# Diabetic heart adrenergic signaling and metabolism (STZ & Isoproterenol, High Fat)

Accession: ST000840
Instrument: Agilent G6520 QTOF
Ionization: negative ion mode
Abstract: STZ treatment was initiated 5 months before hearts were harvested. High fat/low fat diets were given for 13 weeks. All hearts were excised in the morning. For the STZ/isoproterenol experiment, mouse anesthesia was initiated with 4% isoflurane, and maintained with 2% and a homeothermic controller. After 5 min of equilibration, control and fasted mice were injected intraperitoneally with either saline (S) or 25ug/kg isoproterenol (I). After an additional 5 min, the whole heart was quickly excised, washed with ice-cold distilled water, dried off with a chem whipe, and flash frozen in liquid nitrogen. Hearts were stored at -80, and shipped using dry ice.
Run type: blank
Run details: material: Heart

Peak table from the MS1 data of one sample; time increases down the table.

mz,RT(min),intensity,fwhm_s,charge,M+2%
1042.006,19.17,1.5e3,34,-,-
1077.959,19.18,4.1e3,36,-,-
346.999,19.18,1.7e3,14,-,-
215.056,19.18,1.6e3,31,-,-
1019.021,19.20,5.6e3,40,-,-
1071.950,19.20,5.0e3,35,1,23
195.091,19.20,4.6e3,9,1,-
157.089,19.20,2.6e3,33,-,-
275.010,19.20,2.0e3,13,-,-
142.969,19.20,1.8e3,44,-,-
140.954,19.22,5.0e3,48,-,-
1093.931,19.22,3.3e3,38,-,-
681.506,19.22,2.3e3,35,-,-
389.074,19.22,2.2e3,9,-,-
225.968,19.22,1.9e3,38,-,-
750.929,19.22,1.6e3,42,-,-
273.059,19.23,3.7e3,32,-,-
352.002,19.23,1.5e3,9,-,-
247.081,19.27,5.7e3,29,1,-
298.994,19.27,2.6e3,45,-,-
682.013,19.27,1.5e3,37,-,-
260.995,19.27,1.4e3,7,-,-
1078.959,19.28,2.3e3,40,-,-
1020.024,19.28,2.3e3,39,-,-
413.148,19.28,2.1e3,11,1,-
257.012,19.28,1.5e3,14,-,-
1099.938,19.28,1.5e3,37,-,-
225.970,19.30,1.6e3,6,-,-
1062.981,19.30,1.4e3,44,-,-
223.122,19.32,2.1e3,10,-,-
171.489,19.32,1.7e3,33,-,-
368.972,19.33,3.8e3,6,-,-
729.947,19.33,2.2e3,15,1,48
735.952,19.33,1.5e3,16,-,-
713.973,19.35,4.9e3,11,1,42
273.989,19.35,3.1e3,8,-,-
1036.997,19.35,2.8e3,11,1,-
384.958,19.35,2.4e3,7,-,-
1058.976,19.35,2.0e3,16,1,40
499.921,19.35,1.5e3,5,-,-
